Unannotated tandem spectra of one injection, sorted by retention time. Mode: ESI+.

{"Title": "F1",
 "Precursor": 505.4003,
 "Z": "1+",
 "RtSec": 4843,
 "mz": [407.426, 417.339, 431.386, 445.427, 446.799, 447.451, 449.812, 459.392, 460.369, 469.219, 486.909, 487.567, 488.499, 497.021],
 "I": [8, 10, 10, 17, 16, 10, 8, 9, 8, 13, 15, 100, 16, 11]}

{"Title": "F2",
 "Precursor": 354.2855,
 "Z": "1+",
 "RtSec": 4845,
 "mz": [103.091, 175.077, 336.387, 337.231],
 "I": [100, 67, 7, 33]}

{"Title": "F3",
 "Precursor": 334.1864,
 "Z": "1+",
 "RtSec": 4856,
 "mz": [97.132, 99.135, 101.076, 111.119, 113.059, 114.991, 149.132, 167.096, 169.122, 171.055, 274.248, 299.240, 316.215, 317.188],
 "I": [35, 22, 48, 23, 38, 32, 20, 28, 27, 42, 26, 20, 91, 100]}

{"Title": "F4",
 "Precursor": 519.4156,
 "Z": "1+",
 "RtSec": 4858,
 "mz": [151.069, 255.082, 419.267, 420.322, 445.331, 457.445, 459.296, 461.353, 475.380, 483.405, 500.661, 501.424, 502.325, 503.359],
 "I": [8, 11, 7, 7, 15, 8, 22, 31, 8, 16, 8, 100, 16, 14]}

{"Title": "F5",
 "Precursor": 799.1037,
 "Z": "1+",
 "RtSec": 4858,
 "mz": [100.112, 124.166, 146.982, 164.007, 184.073, 185.076, 271.775, 314.927, 429.065, 593.588, 733.463, 739.562],
 "I": [10, 4, 9, 4, 100, 10, 4, 7, 26, 4, 4, 9]}

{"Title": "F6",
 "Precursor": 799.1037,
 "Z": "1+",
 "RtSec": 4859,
 "mz": [184.011, 525.570, 553.419, 657.594, 658.665, 711.713, 738.955, 739.642, 740.697, 755.540, 756.699, 780.788, 781.735, 782.737],
 "I": [26, 10, 13, 14, 14, 12, 23, 100, 34, 29, 19, 54, 89, 12]}

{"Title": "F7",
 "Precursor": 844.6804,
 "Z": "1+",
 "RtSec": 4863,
 "mz": [184.031, 184.920, 393.130, 659.742, 784.858, 786.791, 826.781, 827.755],
 "I": [100, 8, 6, 5, 7, 6, 29, 7]}

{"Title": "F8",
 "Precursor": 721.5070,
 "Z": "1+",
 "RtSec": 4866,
 "mz": [100.112, 184.073, 185.077, 514.397, 588.773, 605.350],
 "I": [10, 100, 13, 4, 4, 4]}

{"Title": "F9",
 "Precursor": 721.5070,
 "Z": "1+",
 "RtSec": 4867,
 "mz": [184.078, 349.305, 535.370, 575.427, 591.353, 595.384, 647.573, 661.554, 663.464, 685.649, 686.496, 702.740, 703.585, 704.554],
 "I": [41, 12, 12, 21, 11, 14, 12, 92, 11, 17, 11, 16, 100, 24]}

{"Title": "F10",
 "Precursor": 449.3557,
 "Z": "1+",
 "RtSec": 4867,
 "mz": [95.086, 97.102, 100.112, 109.102, 123.081, 147.117, 149.023, 150.026, 263.168, 288.954, 289.318, 431.383, 442.346, 449.359],
 "I": [13, 9, 21, 23, 11, 9, 21, 24, 8, 8, 9, 12, 8, 100]}

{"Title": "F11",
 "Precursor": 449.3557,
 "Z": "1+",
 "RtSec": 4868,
 "mz": [85.107, 99.080, 100.103, 141.046, 142.061, 143.055, 289.166, 290.108, 291.078, 308.155, 309.151, 389.285, 431.266, 432.346],
 "I": [27, 22, 13, 65, 56, 16, 51, 100, 91, 29, 37, 21, 80, 15]}

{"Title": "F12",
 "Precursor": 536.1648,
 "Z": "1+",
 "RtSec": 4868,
 "mz": [100.112, 149.045, 167.056, 221.085, 223.064, 281.052, 299.062, 326.966, 341.019, 344.977, 359.029, 415.037, 417.857, 476.871],
 "I": [8, 57, 13, 13, 9, 78, 100, 7, 10, 24, 16, 48, 13, 12]}

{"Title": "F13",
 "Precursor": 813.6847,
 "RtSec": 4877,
 "mz": [183.972, 628.537, 753.580, 754.581, 755.647, 795.674, 796.758],
 "I": [100, 18, 6, 5, 5, 40, 6]}

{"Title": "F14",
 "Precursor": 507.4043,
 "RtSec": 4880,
 "mz": [375.358, 403.369, 419.315, 433.098, 443.474, 445.452, 447.436, 448.542, 449.784, 462.380, 463.391, 471.524, 489.401, 490.425],
 "I": [4, 4, 6, 5, 5, 5, 17, 13, 23, 79, 4, 8, 100, 14]}

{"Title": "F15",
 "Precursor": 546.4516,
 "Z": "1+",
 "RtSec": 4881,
 "mz": [447.260, 528.472, 529.366],
 "I": [100, 10, 17]}

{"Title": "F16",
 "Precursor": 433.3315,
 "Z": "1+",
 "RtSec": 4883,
 "mz": [85.092, 99.072, 127.064, 141.029, 148.968, 210.887, 275.042, 289.055, 293.138, 307.116, 318.994, 320.874, 322.880, 415.317],
 "I": [29, 14, 55, 61, 18, 8, 100, 84, 30, 23, 6, 46, 32, 16]}

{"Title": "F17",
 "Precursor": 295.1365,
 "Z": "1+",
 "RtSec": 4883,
 "mz": [123.112, 149.087, 159.091, 181.099, 207.098, 221.100, 235.171, 237.025, 249.115, 253.117, 259.131, 267.333, 277.134, 278.064],
 "I": [10, 9, 5, 5, 5, 8, 17, 100, 8, 6, 19, 5, 92, 8]}

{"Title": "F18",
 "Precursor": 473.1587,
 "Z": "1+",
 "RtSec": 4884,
 "mz": [100.112, 103.076, 116.968, 123.042, 181.082, 195.036, 237.083, 255.121, 267.120, 305.096, 361.158, 417.222],
 "I": [4, 9, 34, 5, 4, 100, 12, 4, 6, 6, 10, 6]}

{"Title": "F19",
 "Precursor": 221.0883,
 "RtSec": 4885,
 "mz": [104.968, 116.968, 118.984, 133.000, 160.927, 161.031, 179.041, 221.088],
 "I": [4, 2, 33, 2, 2, 28, 8, 100]}

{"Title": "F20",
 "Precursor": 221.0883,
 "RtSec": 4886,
 "mz": [123.052, 137.074, 161.014, 162.016, 163.142, 165.140, 179.101, 180.010, 185.121, 193.147, 203.078],
 "I": [6, 7, 32, 9, 14, 18, 14, 5, 4, 8, 100]}

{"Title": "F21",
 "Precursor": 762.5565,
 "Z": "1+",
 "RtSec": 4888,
 "mz": [100.112, 184.073, 185.077, 495.266, 551.329, 607.391],
 "I": [90, 100, 4, 7, 13, 10]}

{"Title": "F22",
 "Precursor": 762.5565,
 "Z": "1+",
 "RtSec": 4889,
 "mz": [184.009, 607.394, 663.450, 744.484],
 "I": [24, 8, 100, 10]}

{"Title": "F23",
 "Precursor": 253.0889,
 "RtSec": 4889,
 "mz": [100.112, 108.927, 116.968, 126.937, 132.963, 150.973, 168.984, 195.036, 211.031, 235.167],
 "I": [5, 42, 5, 11, 15, 5, 100, 7, 20, 4]}

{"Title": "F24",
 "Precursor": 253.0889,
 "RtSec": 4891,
 "mz": [123.142, 169.052, 193.027, 195.058, 207.167, 210.980, 217.098, 235.161],
 "I": [4, 7, 17, 19, 5, 100, 15, 53]}

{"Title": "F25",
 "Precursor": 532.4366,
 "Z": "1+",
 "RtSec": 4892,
 "mz": [391.364, 402.349, 432.420, 433.354, 445.323, 469.324, 470.574, 471.661, 472.447, 474.387, 487.373, 497.368, 514.408, 515.329],
 "I": [5, 5, 4, 34, 5, 4, 4, 7, 13, 9, 5, 6, 65, 100]}

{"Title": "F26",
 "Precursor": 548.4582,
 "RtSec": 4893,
 "mz": [418.326, 448.534, 449.399, 460.687, 461.397, 475.558, 488.440, 489.345, 490.269, 491.288, 503.492, 512.403, 530.471, 531.360],
 "I": [16, 18, 34, 10, 13, 17, 28, 11, 20, 11, 10, 12, 100, 66]}

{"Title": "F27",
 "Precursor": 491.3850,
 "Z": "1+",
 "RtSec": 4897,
 "mz": [391.208, 392.309, 403.409, 417.300, 429.321, 431.272, 433.400, 435.204, 445.492, 449.778, 455.256, 473.319, 474.372, 482.930],
 "I": [5, 12, 12, 8, 6, 29, 11, 17, 6, 13, 7, 100, 13, 10]}

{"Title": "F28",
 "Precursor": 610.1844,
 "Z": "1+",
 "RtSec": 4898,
 "mz": [100.112, 149.045, 221.084, 239.095, 266.999, 281.052, 283.264, 285.010, 299.062, 344.976, 355.070, 400.985, 415.037, 418.996],
 "I": [5, 17, 30, 13, 5, 16, 9, 33, 20, 5, 100, 12, 9, 7]}

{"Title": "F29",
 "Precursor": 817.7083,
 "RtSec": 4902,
 "mz": [184.009, 185.000, 186.000, 632.623, 676.695, 677.599, 699.666, 757.278, 758.682, 759.797, 775.778, 798.592, 799.738, 800.779],
 "I": [100, 15, 6, 4, 6, 5, 4, 12, 5, 7, 5, 5, 45, 10]}

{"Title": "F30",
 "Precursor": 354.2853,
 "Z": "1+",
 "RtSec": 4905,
 "mz": [103.069, 175.045, 336.417, 337.276],
 "I": [100, 67, 8, 30]}

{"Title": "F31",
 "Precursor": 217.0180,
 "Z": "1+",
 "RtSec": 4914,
 "mz": [99.052, 144.916, 147.044, 155.121, 157.046, 158.009, 159.157, 161.183, 173.143, 175.013, 175.884, 189.172, 199.065, 200.120],
 "I": [11, 12, 21, 43, 95, 33, 14, 11, 70, 36, 52, 33, 100, 15]}

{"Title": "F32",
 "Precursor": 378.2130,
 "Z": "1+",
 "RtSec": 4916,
 "mz": [97.047, 99.049, 109.087, 113.102, 248.243, 289.360, 290.186, 318.351, 319.197, 320.059, 343.156, 359.215, 360.286, 361.266],
 "I": [15, 15, 13, 17, 17, 13, 11, 32, 12, 16, 16, 18, 100, 71]}

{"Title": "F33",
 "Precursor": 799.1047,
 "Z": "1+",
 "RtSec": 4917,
 "mz": [100.112, 125.924, 146.982, 164.008, 184.073, 214.036, 218.147, 222.049, 314.924, 429.065, 715.371, 739.564, 739.828, 740.546],
 "I": [7, 4, 12, 5, 100, 5, 4, 4, 5, 25, 4, 9, 5, 5]}

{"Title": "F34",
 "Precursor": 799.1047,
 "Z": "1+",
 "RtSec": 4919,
 "mz": [183.932, 525.462, 553.508, 605.013, 657.606, 669.507, 711.685, 738.600, 739.579, 740.556, 755.593, 756.716, 780.729, 781.784],
 "I": [18, 8, 12, 15, 15, 12, 10, 8, 100, 38, 17, 14, 47, 75]}

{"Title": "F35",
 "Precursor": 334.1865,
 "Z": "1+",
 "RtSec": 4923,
 "mz": [97.109, 101.016, 109.110, 112.998, 115.034, 141.122, 148.974, 155.128, 167.108, 169.093, 171.056, 274.151, 316.244, 317.238],
 "I": [25, 40, 23, 23, 25, 14, 28, 22, 19, 29, 29, 28, 73, 100]}

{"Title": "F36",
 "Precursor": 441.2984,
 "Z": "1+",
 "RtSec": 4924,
 "mz": [128.882, 251.146, 269.124, 283.158, 311.218, 315.152, 353.241, 367.283, 381.183, 383.299, 395.361, 422.370, 423.301, 424.354],
 "I": [10, 13, 27, 27, 18, 15, 13, 11, 42, 17, 16, 11, 100, 31]}

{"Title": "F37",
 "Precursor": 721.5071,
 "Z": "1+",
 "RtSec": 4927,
 "mz": [100.112, 184.073, 185.077, 356.870, 643.780, 675.945],
 "I": [6, 100, 13, 4, 4, 4]}

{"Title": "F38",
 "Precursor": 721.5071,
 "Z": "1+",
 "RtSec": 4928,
 "mz": [184.025, 469.424, 497.388, 577.672, 591.405, 617.498, 633.509, 647.480, 661.469, 663.444, 685.553, 702.950, 703.648, 704.622],
 "I": [53, 15, 18, 16, 25, 19, 19, 23, 82, 22, 20, 45, 100, 25]}

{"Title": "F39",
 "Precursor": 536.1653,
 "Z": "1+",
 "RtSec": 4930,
 "mz": [100.112, 149.045, 167.056, 221.085, 223.064, 281.052, 299.062, 326.966, 341.018, 344.977, 359.029, 415.038, 417.858, 476.871],
 "I": [6, 57, 14, 13, 9, 76, 100, 7, 9, 25, 14, 41, 13, 11]}

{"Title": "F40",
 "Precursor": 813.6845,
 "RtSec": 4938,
 "mz": [183.984, 628.651, 753.624, 754.709, 795.727, 796.676],
 "I": [100, 18, 6, 6, 40, 5]}

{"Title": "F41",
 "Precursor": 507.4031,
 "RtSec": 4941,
 "mz": [335.152, 391.398, 419.386, 433.308, 445.465, 447.283, 448.410, 449.463, 450.107, 461.368, 462.446, 471.495, 489.391, 490.394],
 "I": [5, 4, 8, 8, 4, 28, 12, 15, 15, 19, 60, 10, 100, 18]}

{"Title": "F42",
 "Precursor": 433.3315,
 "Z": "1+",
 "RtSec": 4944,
 "mz": [85.089, 99.118, 127.022, 141.030, 148.905, 275.030, 289.040, 293.087, 307.136, 320.851, 322.889, 373.212, 415.361, 416.310],
 "I": [28, 13, 53, 61, 15, 100, 86, 30, 21, 48, 33, 6, 19, 6]}

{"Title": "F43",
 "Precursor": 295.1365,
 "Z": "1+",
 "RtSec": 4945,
 "mz": [123.038, 137.076, 149.021, 179.115, 181.091, 207.057, 221.133, 235.083, 237.054, 249.228, 253.175, 259.189, 277.158, 278.089],
 "I": [9, 4, 7, 4, 4, 5, 7, 18, 100, 6, 6, 11, 92, 4]}

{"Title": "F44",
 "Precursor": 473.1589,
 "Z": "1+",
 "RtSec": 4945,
 "mz": [100.113, 103.076, 109.101, 116.968, 123.042, 181.083, 195.036, 209.079, 237.083, 255.121, 267.120, 305.094, 361.158, 417.220],
 "I": [4, 10, 5, 35, 6, 5, 100, 6, 14, 5, 7, 6, 13, 8]}

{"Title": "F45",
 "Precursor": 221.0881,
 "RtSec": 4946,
 "mz": [102.953, 104.968, 116.968, 118.984, 133.000, 160.927, 161.031, 179.042, 221.088],
 "I": [1, 4, 2, 34, 2, 2, 29, 8, 100]}

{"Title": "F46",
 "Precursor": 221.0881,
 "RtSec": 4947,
 "mz": [109.086, 125.038, 133.142, 147.195, 151.157, 161.120, 163.052, 165.140, 175.169, 177.190, 179.027, 180.051, 203.090, 204.035],
 "I": [6, 6, 5, 5, 5, 33, 12, 10, 21, 7, 17, 5, 100, 14]}

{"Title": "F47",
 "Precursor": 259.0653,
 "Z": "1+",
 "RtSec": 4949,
 "mz": [156.999, 185.122, 198.186, 199.144, 201.087, 213.111, 215.129, 217.025, 223.051, 227.138, 231.111, 241.149, 242.064, 249.808],
 "I": [23, 19, 19, 41, 23, 10, 9, 81, 15, 16, 14, 100, 65, 9]}

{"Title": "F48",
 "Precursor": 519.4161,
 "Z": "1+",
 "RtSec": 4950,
 "mz": [253.159, 327.235, 387.236, 419.314, 431.256, 445.328, 459.341, 461.356, 483.398, 500.578, 501.460, 502.454, 503.290, 519.419],
 "I": [9, 8, 8, 8, 9, 10, 23, 25, 8, 13, 100, 24, 7, 62]}

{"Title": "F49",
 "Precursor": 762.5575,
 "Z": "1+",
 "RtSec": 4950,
 "mz": [100.112, 184.073, 495.266, 551.328, 607.392],
 "I": [93, 100, 6, 13, 9]}

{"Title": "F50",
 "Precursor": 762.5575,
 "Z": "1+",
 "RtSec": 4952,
 "mz": [184.002, 607.520, 663.469, 744.688],
 "I": [22, 9, 100, 6]}

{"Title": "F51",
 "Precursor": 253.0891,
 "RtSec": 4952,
 "mz": [100.112, 108.927, 126.937, 132.963, 150.974, 168.984, 195.036, 211.031],
 "I": [6, 45, 10, 16, 4, 100, 6, 22]}

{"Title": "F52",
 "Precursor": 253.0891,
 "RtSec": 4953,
 "mz": [123.044, 151.080, 165.014, 168.975, 193.060, 194.940, 207.181, 210.961, 217.150, 235.055, 236.145],
 "I": [4, 4, 5, 9, 13, 25, 8, 100, 12, 58, 4]}

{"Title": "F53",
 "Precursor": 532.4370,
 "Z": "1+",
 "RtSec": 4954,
 "mz": [433.291, 444.364, 471.865, 472.499, 474.305, 496.576, 497.382, 514.466, 515.387, 523.697],
 "I": [35, 5, 5, 8, 8, 5, 5, 42, 100, 4]}

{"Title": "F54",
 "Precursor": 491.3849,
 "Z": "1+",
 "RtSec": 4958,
 "mz": [255.123, 360.944, 392.353, 403.308, 417.343, 431.324, 433.336, 435.175, 450.076, 455.358, 472.746, 473.386, 474.291, 482.983],
 "I": [5, 5, 11, 17, 11, 25, 14, 12, 7, 11, 6, 100, 15, 7]}

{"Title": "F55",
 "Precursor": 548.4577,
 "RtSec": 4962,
 "mz": [305.147, 306.211, 436.427, 448.351, 449.364, 475.239, 488.477, 489.467, 490.664, 512.321, 513.151, 530.441, 531.402, 539.815],
 "I": [11, 10, 9, 21, 34, 9, 20, 24, 22, 15, 15, 100, 64, 9]}

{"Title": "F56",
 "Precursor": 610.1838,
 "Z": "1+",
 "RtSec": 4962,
 "mz": [149.045, 167.056, 221.084, 239.095, 266.999, 281.052, 283.264, 285.010, 299.062, 344.977, 355.070, 400.985, 415.037, 418.996],
 "I": [19, 4, 29, 15, 6, 16, 12, 37, 21, 6, 100, 13, 9, 6]}

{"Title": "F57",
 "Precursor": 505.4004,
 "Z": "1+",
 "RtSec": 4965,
 "mz": [123.109, 185.086, 269.192, 347.245, 417.362, 431.328, 443.238, 445.463, 447.232, 460.353, 469.381, 487.373, 488.305, 497.161],
 "I": [6, 6, 6, 6, 9, 9, 11, 17, 33, 6, 9, 100, 25, 6]}

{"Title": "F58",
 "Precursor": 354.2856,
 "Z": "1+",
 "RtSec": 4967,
 "mz": [103.063, 175.018, 336.412, 337.220],
 "I": [100, 72, 9, 32]}

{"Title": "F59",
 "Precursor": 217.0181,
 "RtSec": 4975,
 "mz": [115.084, 135.067, 147.183, 154.985, 157.089, 157.964, 161.002, 173.093, 175.110, 175.942, 185.204, 198.150, 199.061, 200.174],
 "I": [12, 9, 17, 50, 100, 30, 14, 73, 37, 67, 18, 10, 100, 12]}

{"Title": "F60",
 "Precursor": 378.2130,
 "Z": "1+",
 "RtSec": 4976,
 "mz": [99.103, 100.117, 113.072, 115.124, 248.181, 290.324, 318.289, 319.217, 320.138, 342.343, 343.283, 359.376, 360.277, 361.296],
 "I": [25, 25, 11, 11, 20, 13, 26, 25, 21, 11, 27, 17, 100, 77]}

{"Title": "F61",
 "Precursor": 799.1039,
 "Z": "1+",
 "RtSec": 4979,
 "mz": [100.113, 123.042, 146.982, 181.083, 184.073, 185.076, 253.141, 307.977, 314.921, 429.065, 552.700, 593.585, 739.561, 740.563],
 "I": [7, 7, 10, 7, 100, 6, 6, 5, 10, 32, 5, 10, 10, 5]}

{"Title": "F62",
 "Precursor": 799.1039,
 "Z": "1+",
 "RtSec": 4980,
 "mz": [184.029, 605.068, 657.689, 725.608, 737.842, 738.698, 739.626, 740.772, 741.838, 755.612, 763.712, 780.823, 781.703, 782.468],
 "I": [19, 12, 9, 16, 10, 9, 100, 37, 9, 20, 12, 46, 68, 8]}

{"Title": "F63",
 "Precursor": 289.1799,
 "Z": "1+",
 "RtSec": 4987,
 "mz": [106.074, 107.117, 161.151, 185.171, 205.192, 227.261, 228.870, 230.084, 231.142, 243.232, 247.222, 253.315, 271.312, 272.256],
 "I": [47, 22, 5, 5, 8, 11, 56, 12, 11, 5, 17, 8, 100, 29]}

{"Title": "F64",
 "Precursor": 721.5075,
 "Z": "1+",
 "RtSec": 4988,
 "mz": [100.112, 184.073, 185.078, 239.124],
 "I": [8, 100, 14, 4]}

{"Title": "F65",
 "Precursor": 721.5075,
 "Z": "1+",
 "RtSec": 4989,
 "mz": [184.036, 477.324, 533.467, 537.442, 591.531, 631.597, 633.510, 645.402, 647.515, 661.574, 686.673, 703.049, 703.677, 704.646],
 "I": [36, 13, 21, 13, 18, 13, 16, 14, 30, 72, 13, 17, 100, 30]}

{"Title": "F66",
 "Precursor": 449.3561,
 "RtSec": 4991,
 "mz": [141.018, 142.064, 143.145, 289.032, 290.144, 291.118, 307.170, 308.215, 309.123, 389.234, 391.292, 431.295, 432.278, 433.134],
 "I": [68, 58, 12, 39, 92, 100, 6, 28, 35, 26, 14, 71, 13, 7]}

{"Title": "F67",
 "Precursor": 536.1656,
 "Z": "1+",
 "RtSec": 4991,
 "mz": [149.045, 167.056, 221.085, 223.064, 239.095, 281.052, 299.062, 326.966, 341.019, 344.977, 359.029, 415.037, 417.858, 476.871],
 "I": [60, 14, 12, 11, 6, 80, 100, 7, 10, 24, 16, 41, 12, 10]}

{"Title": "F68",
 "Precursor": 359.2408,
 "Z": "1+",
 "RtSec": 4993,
 "mz": [123.002, 196.964, 211.044, 271.176, 285.157, 299.212, 301.154, 313.259, 314.236, 317.129, 323.220, 327.228, 341.279, 342.261],
 "I": [11, 19, 16, 25, 13, 37, 13, 16, 11, 17, 12, 11, 100, 50]}

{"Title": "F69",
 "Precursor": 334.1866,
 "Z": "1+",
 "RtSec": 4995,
 "mz": [97.058, 99.077, 101.041, 109.018, 111.150, 113.089, 115.085, 149.009, 169.055, 171.131, 274.171, 299.099, 316.188, 317.139],
 "I": [35, 20, 35, 23, 22, 45, 29, 26, 46, 40, 23, 22, 83, 100]}

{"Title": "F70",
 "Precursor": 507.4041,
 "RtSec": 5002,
 "mz": [389.290, 419.307, 433.243, 447.263, 448.265, 449.208, 450.060, 461.357, 462.368, 471.475, 488.815, 489.466, 490.466, 507.401],
 "I": [6, 13, 6, 32, 14, 20, 32, 16, 67, 11, 8, 100, 14, 41]}

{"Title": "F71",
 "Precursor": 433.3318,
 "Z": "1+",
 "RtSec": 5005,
 "mz": [85.081, 99.137, 127.059, 141.083, 148.916, 275.046, 289.135, 293.094, 307.138, 318.861, 320.888, 322.897, 415.312, 416.218],
 "I": [32, 14, 62, 68, 17, 100, 88, 28, 21, 8, 53, 39, 18, 8]}

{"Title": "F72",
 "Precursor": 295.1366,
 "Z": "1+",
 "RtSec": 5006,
 "mz": [123.085, 149.151, 178.964, 207.077, 221.101, 235.148, 237.019, 249.209, 253.085, 259.128, 267.163, 277.136, 278.182],
 "I": [8, 8, 4, 5, 5, 16, 100, 6, 7, 11, 4, 80, 6]}

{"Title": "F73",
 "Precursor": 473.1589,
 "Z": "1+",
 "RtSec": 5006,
 "mz": [103.076, 116.968, 123.042, 195.036, 209.079, 237.083, 255.120, 267.120, 361.157],
 "I": [9, 38, 6, 100, 8, 12, 5, 8, 12]}

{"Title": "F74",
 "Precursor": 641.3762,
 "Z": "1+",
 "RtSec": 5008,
 "mz": [195.027, 283.225, 311.287, 469.388, 509.238, 511.377, 525.285, 553.279, 567.374, 581.451, 583.079, 622.686, 623.590, 624.443],
 "I": [44, 39, 22, 19, 19, 16, 13, 17, 14, 49, 43, 31, 100, 38]}

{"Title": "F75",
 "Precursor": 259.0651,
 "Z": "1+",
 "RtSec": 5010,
 "mz": [143.142, 151.170, 157.086, 161.098, 185.159, 189.175, 199.142, 199.964, 201.208, 213.123, 217.161, 227.177, 241.204, 242.158],
 "I": [12, 17, 46, 14, 25, 13, 45, 23, 19, 16, 64, 14, 100, 61]}

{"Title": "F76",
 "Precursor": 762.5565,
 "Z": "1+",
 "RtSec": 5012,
 "mz": [100.112, 184.074, 495.267, 551.329, 607.392],
 "I": [83, 100, 6, 12, 9]}

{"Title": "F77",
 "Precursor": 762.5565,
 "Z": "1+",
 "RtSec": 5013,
 "mz": [184.024, 607.473, 663.506, 664.167, 744.612, 745.672],
 "I": [27, 7, 100, 5, 8, 5]}

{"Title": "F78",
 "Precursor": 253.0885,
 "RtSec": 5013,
 "mz": [100.112, 108.927, 116.968, 126.937, 132.963, 150.974, 168.984, 179.068, 195.036, 211.031],
 "I": [5, 44, 5, 9, 15, 4, 100, 5, 7, 23]}

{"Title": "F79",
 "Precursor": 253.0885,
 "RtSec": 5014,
 "mz": [59.041, 169.015, 193.000, 195.060, 207.199, 211.023, 217.233, 235.137],
 "I": [8, 6, 14, 18, 6, 100, 10, 53]}

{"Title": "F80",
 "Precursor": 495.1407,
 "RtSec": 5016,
 "mz": [259.065, 383.141, 439.204],
 "I": [100, 8, 25]}

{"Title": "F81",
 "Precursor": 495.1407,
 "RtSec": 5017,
 "mz": [259.073, 435.333, 439.250, 477.391],
 "I": [100, 5, 30, 9]}

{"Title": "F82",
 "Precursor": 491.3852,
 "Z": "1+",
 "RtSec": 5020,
 "mz": [329.114, 392.243, 403.327, 417.257, 431.281, 432.290, 433.352, 435.219, 445.285, 450.001, 455.291, 473.394, 474.336, 482.785],
 "I": [7, 8, 16, 6, 35, 8, 22, 11, 7, 9, 7, 100, 14, 9]}

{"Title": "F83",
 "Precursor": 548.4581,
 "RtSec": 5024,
 "mz": [305.141, 306.159, 417.485, 418.434, 449.366, 475.432, 488.469, 489.316, 490.313, 491.031, 492.428, 513.437, 530.493, 531.427],
 "I": [11, 12, 13, 18, 23, 25, 23, 16, 16, 19, 9, 9, 100, 50]}

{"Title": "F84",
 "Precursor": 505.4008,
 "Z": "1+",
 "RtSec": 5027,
 "mz": [375.293, 395.275, 406.293, 417.326, 431.417, 443.463, 445.351, 447.040, 459.486, 461.412, 469.520, 487.451, 488.375, 497.172],
 "I": [10, 9, 9, 10, 11, 12, 24, 29, 10, 9, 14, 100, 26, 12]}

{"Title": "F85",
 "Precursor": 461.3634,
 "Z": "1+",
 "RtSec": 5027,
 "mz": [100.112, 149.024, 255.119, 269.136, 387.172],
 "I": [7, 100, 12, 6, 13]}

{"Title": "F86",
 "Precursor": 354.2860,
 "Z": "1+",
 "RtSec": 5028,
 "mz": [103.069, 175.089, 337.266],
 "I": [100, 70, 29]}

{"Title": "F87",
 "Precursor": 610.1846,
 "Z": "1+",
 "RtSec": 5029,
 "mz": [100.112, 149.045, 221.085, 239.095, 266.999, 281.052, 283.264, 285.010, 299.062, 344.978, 355.070, 400.985, 415.037, 418.996],
 "I": [5, 18, 29, 14, 5, 15, 10, 32, 21, 5, 100, 12, 9, 7]}

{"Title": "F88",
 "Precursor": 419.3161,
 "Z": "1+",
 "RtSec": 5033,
 "mz": [85.068, 127.007, 141.092, 148.938, 261.126, 275.104, 288.996, 293.112, 359.063, 363.201, 401.262],
 "I": [15, 59, 5, 9, 9, 100, 6, 25, 6, 5, 23]}

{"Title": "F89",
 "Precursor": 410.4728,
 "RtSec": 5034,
 "mz": [123.037, 217.032, 311.202, 336.238, 350.195, 351.107, 352.304, 353.267, 364.354, 365.325, 368.959, 375.328, 392.316, 393.257],
 "I": [5, 84, 8, 6, 25, 14, 12, 7, 9, 7, 13, 9, 100, 54]}

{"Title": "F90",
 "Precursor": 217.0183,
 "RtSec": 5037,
 "mz": [111.065, 129.111, 147.131, 155.077, 157.105, 159.084, 161.143, 173.138, 175.045, 176.012, 185.098, 189.233, 199.085, 200.134],
 "I": [11, 11, 14, 55, 93, 14, 15, 80, 34, 55, 12, 16, 100, 24]}

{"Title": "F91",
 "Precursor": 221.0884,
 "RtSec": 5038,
 "mz": [102.953, 104.968, 116.968, 118.984, 133.000, 160.927, 161.031, 179.042, 221.088],
 "I": [1, 3, 2, 33, 2, 2, 28, 8, 100]}

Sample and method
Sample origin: Mus musculus
Mass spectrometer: LTQ Orbitrap Velos Pro
Preparation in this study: Lung homogenized in ammonium bicarbonate; MPLEx chloroform/methanol extraction, lipid (organic) phase analysed by LC-MS/MS on LTQ Orbitrap Velos Pro, positive mode.
Study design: Lipidomics of mouse lung after infection with wild-type or mutant H7N9 influenza virus, compared with mock inoculation. Lungs were collected at 1, 2, 4 and 7 days after infection with about 5 biological replicates per group.
Sample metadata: time: 2 days; method: lipidomics LC-MS/MS positive mode, LTQ Orbitrap Velos Pro; material: lung
Dataset: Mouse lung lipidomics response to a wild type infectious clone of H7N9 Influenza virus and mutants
